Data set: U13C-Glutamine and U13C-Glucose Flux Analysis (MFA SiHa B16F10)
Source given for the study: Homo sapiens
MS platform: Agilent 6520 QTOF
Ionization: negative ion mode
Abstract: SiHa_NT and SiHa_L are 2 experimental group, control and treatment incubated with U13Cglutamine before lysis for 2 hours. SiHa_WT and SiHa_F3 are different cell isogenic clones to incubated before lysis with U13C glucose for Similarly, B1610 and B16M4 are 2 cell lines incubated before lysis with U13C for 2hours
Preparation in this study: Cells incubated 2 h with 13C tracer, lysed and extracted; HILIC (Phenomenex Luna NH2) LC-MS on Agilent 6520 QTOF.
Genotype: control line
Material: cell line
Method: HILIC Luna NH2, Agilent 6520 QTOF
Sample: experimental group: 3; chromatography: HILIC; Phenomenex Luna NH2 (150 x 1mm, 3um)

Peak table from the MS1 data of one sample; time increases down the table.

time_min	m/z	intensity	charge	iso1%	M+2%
3.59	217.037	2.2e3	-	-	-
3.59	782.558	2.1e3	-	-	-
3.59	465.165	1.7e3	-	-	-
3.59	825.556	1.7e3	-	-	-
3.59	767.523	1.6e3	1	78	-
3.59	740.513	1.5e3	1	58	57
3.59	433.144	1.4e3	-	-	-
3.59	696.483	1.0e3	-	-	-
3.61	134.047	2.2e3	-	-	-
3.61	729.520	1.6e3	-	-	-
3.61	182.075	1.5e3	-	-	-
3.62	513.319	2.7e3	-	-	-
3.62	807.576	2.3e3	1	63	-
3.62	201.023	1.8e3	-	-	-
3.62	85.030	1.3e3	-	-	-
3.62	306.252	1.1e3	-	-	-
3.62	275.106	1.1e3	-	-	-
3.62	491.326	1.1e3	-	-	-
3.62	792.538	1.0e3	-	-	-
3.64	113.024	3.6e3	-	-	-
3.64	514.316	2.3e3	-	-	-
3.64	502.297	1.4e3	-	-	-
3.64	643.437	1.3e3	1	49	-
3.64	195.067	1.2e3	-	-	-
3.64	793.542	1.0e3	-	-	-
3.66	230.996	3.1e3	-	-	-
3.66	358.242	2.2e3	1	34	-
3.66	151.060	2.2e3	-	-	-
3.66	767.537	1.5e3	-	-	-
3.66	489.315	1.4e3	-	-	-
3.66	493.334	1.2e3	-	-	-
3.66	369.300	1.1e3	-	-	-
3.67	217.034	2.4e3	-	-	-
3.67	739.515	2.4e3	-	-	-
3.67	280.237	1.2e3	-	-	-
3.69	339.325	1.7e3	-	-	-
3.69	707.489	1.4e3	1	53	-
3.69	243.071	1.2e3	-	-	-
3.69	61.989	1.2e3	-	-	-
3.69	485.338	1.1e3	-	-	-
3.69	806.553	1.1e3	-	-	-
3.71	791.544	2.9e3	-	-	-
3.71	311.291	2.9e3	-	-	-
3.71	687.521	2.1e3	-	-	-
3.71	688.493	1.9e3	1	46	-
3.71	295.265	1.6e3	-	-	-
3.71	457.313	1.2e3	-	-	-
3.72	495.347	1.8e3	-	-	-
3.72	365.341	1.8e3	-	-	-
3.72	270.248	1.2e3	-	-	-
3.72	171.137	1.1e3	-	-	-
3.72	380.258	1.1e3	-	-	-
3.72	287.271	1.1e3	-	-	-
3.72	337.310	1.1e3	-	-	-
3.72	471.336	1.1e3	-	-	-
3.72	805.562	1.0e3	-	-	-
3.72	222.049	1.0e3	-	-	-
3.74	271.229	1.8e3	-	-	-
3.74	245.097	1.7e3	-	-	-
3.74	616.469	1.6e3	-	-	-
3.74	463.328	1.4e3	-	-	-
3.74	457.319	1.3e3	-	-	-
3.74	826.561	1.1e3	-	-	-
3.74	435.300	1.0e3	-	-	-
3.76	832.648	3.8e3	-	-	-
3.76	301.216	2.9e3	-	-	-
3.76	714.504	1.6e3	-	-	-
3.76	461.311	1.3e3	-	-	-
3.76	792.550	1.2e3	-	-	-
3.76	741.523	1.1e3	-	-	-
3.76	617.461	1.0e3	-	-	-
3.77	465.314	1.9e3	-	-	-
3.77	280.235	1.6e3	-	-	-
3.77	466.322	1.3e3	-	-	-
3.77	443.307	1.1e3	-	-	-
3.77	399.219	1.1e3	-	-	-
3.77	710.483	1.0e3	-	-	-
3.79	299.135	1.9e3	-	-	-
3.79	199.078	1.8e3	-	-	-
3.79	486.281	1.6e3	-	-	-
3.79	343.159	1.4e3	-	-	-
3.79	300.198	1.1e3	-	-	-
3.79	241.074	1.1e3	-	-	-
3.79	429.086	1.0e3	-	-	-
3.81	351.219	3.0e3	-	-	-
3.81	265.265	2.5e3	-	-	-
3.81	377.231	1.6e3	-	-	-
3.81	442.318	1.6e3	-	-	-
3.81	143.034	1.4e3	-	-	-
3.81	150.933	1.1e3	-	-	-
3.81	291.284	1.0e3	-	-	-
3.81	435.294	1.0e3	-	-	-
3.82	170.079	1.6e3	-	-	-
3.82	320.143	1.2e3	-	-	-
3.84	214.094	3.1e3	-	-	-
3.84	782.562	1.3e3	-	-	-
3.84	277.218	1.3e3	-	-	-
3.86	727.516	2.1e3	-	-	-
3.86	267.265	1.3e3	-	-	-
3.86	819.573	1.2e3	-	-	-
